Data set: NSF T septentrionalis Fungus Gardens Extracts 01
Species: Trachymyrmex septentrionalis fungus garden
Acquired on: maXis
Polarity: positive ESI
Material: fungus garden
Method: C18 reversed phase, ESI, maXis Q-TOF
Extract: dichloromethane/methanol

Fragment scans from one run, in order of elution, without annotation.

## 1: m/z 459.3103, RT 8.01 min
175.0745[133] / 181.0070[130]
186.1369[141] / 189.0992[142]
189.1544[131] / 189.1667[135]
191.1076[197] / 191.1305[142]
199.1064[183] / 199.1316[128]
199.1512[162] / 203.1069[186]
203.1740[150] / 204.1512[275]
205.1205[128] / 214.1371[129]
219.2092[165] / 227.1404[410]
229.1534[174] / 231.1422[187]
233.1556[147] / 245.1566[239]
287.2330[145] / 297.2140[133]
315.2317[999] / 316.2316[219]
421.3430[147] / 459.3058[623]

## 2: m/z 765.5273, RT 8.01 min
219.1469[168] / 227.1503[158]
245.1482[177] / 267.0507[143]
282.1417[155] / 300.2019[143]
313.2203[180] / 329.2027[201]
341.2150[296] / 391.2469[208]
397.1577[155] / 397.2646[171]
411.2829[157] / 413.2640[198]
425.2863[171] / 427.2775[304]
481.2921[999] / 482.2942[270]
495.2996[148] / 497.3101[208]
511.3349[167] / 550.8070[154]
560.4415[154] / 563.3583[146]
577.3872[198] / 665.4231[214]
763.4932[232] / 765.5237[489]

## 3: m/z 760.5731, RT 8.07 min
184.0745[999] / 185.0906[158]
186.0883[146] / 191.1018[146]
197.1300[159] / 215.1820[227]
227.1687[131] / 249.1574[212]
275.2166[122] / 297.9311[143]
312.6660[134] / 397.2838[120]
427.2859[171] / 465.2500[130]
481.3051[126] / 551.4544[126]
577.3535[122] / 595.2984[128]
597.3541[143] / 605.2460[130]
629.2897[153] / 662.4454[135]
701.4265[157] / 723.5945[147]
731.4689[138] / 745.5016[142]
746.4963[136] / 760.5831[120]

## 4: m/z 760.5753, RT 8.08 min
169.1032[201] / 184.0726[999]
188.9789[149] / 199.1697[159]
201.1641[160] / 241.1248[159]
257.1461[155] / 269.1839[179]
307.2408[147] / 311.2798[169]
323.1198[157] / 325.0789[194]
327.1660[238] / 327.2622[165]
411.2480[152] / 411.2784[280]
413.2550[155] / 447.2839[159]
459.7516[155] / 467.3141[169]
501.3174[143] / 535.8322[165]
559.3108[201] / 574.8537[177]
577.3418[169] / 579.3711[149]
603.4036[149] / 611.0673[159]

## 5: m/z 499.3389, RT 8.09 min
181.0837[202] / 201.1219[67]
211.1506[64] / 213.1598[119]
216.1498[88] / 229.1154[56]
231.1728[72] / 246.0083[68]
265.2068[98] / 270.1477[80]
277.2037[74] / 278.0902[57]
292.3008[61] / 325.1073[59]
339.2668[92] / 356.2109[57]
371.2481[63] / 383.3188[72]
385.2671[72] / 398.3104[69]
399.7946[70] / 455.2596[99]
456.3209[53] / 457.3019[66]
463.2003[60] / 466.3262[138]
497.3192[67] / 499.3381[999]

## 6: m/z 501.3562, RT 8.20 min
181.1288[102] / 187.1494[41]
195.1186[72] / 205.1530[81]
209.1601[56] / 213.1719[120]
224.0938[63] / 239.0923[59]
253.1732[76] / 254.1805[35]
256.2661[68] / 257.0804[64]
263.0886[91] / 287.1555[65]
325.2341[56] / 326.2365[56]
346.1450[67] / 375.3236[62]
378.3169[61] / 380.2741[60]
392.2484[77] / 399.2070[58]
434.4714[35] / 437.2512[35]
440.3122[31] / 469.2947[46]
499.3738[57] / 501.3522[999]

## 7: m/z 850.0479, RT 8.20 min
217.1317[56] / 231.1284[54]
259.1317[63] / 265.1584[54]
277.2122[57] / 289.1798[65]
299.1941[56] / 309.2187[63]
374.1520[86] / 378.1937[71]
383.2537[54] / 415.2170[85]
436.3004[94] / 437.3043[57]
439.2556[59] / 474.1305[59]
549.2946[56] / 577.4423[59]
589.5241[59] / 616.3396[57]
625.4512[59] / 670.2996[53]
754.5266[54] / 807.9993[999]
809.0019[191] / 818.4905[53]
847.5483[56] / 847.5843[78]

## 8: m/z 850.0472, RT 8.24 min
213.1610[56] / 217.1543[53]
219.0999[55] / 243.1310[52]
245.2276[64] / 247.1487[63]
251.2597[55] / 299.2352[55]
329.1678[56] / 357.2772[55]
437.3293[61] / 485.3377[56]
502.2984[49] / 563.2100[49]
589.5472[59] / 589.5988[50]
623.4321[56] / 625.2464[73]
633.4228[83] / 650.6223[73]
777.4708[61] / 808.0051[999]
809.0068[178] / 847.4361[52]
847.5056[98] / 847.5729[88]
848.5437[181] / 850.0519[101]

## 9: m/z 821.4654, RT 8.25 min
243.1781[34] / 244.1781[35]
251.1216[29] / 257.0843[32]
319.2475[39] / 327.1190[34]
335.2634[33] / 336.1747[29]
349.1634[31] / 360.1898[44]
363.0259[33] / 367.2582[42]
374.0605[36] / 375.1799[31]
400.2467[34] / 423.3618[27]
436.3318[41] / 467.3630[27]
473.2571[31] / 496.3401[29]
514.2784[34] / 514.3180[30]
525.3215[35] / 684.5156[32]
700.4914[27] / 735.5005[29]
818.5320[28] / 821.4648[999]

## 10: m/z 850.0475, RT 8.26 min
181.0832[47] / 196.1285[40]
209.1282[41] / 241.1311[79]
260.1347[40] / 269.1547[62]
293.2875[53] / 309.0215[41]
341.2135[47] / 381.1827[45]
401.2481[59] / 405.2378[44]
436.3373[54] / 447.3089[43]
463.3160[42] / 529.3461[52]
565.3743[46] / 590.5364[40]
694.4510[47] / 794.4221[50]
807.9948[999] / 808.9967[177]

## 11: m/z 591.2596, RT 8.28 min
234.1482[9] / 280.1488[10]
446.2322[6] / 485.2265[5]
487.2469[29] / 488.2578[8]
518.2255[7] / 530.3456[15]
531.2387[112] / 532.2448[70]
533.2508[35] / 534.2988[6]
547.2645[10] / 588.3413[6]
589.2448[6] / 589.4145[10]
591.2592[999]

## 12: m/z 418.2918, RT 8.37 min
213.1745[182] / 215.1823[112]
229.2029[133] / 254.9929[128]
282.1922[75] / 282.2336[60]
283.2400[112] / 306.1677[640]
307.1730[69] / 381.3064[126]
383.2488[86] / 418.2929[999]
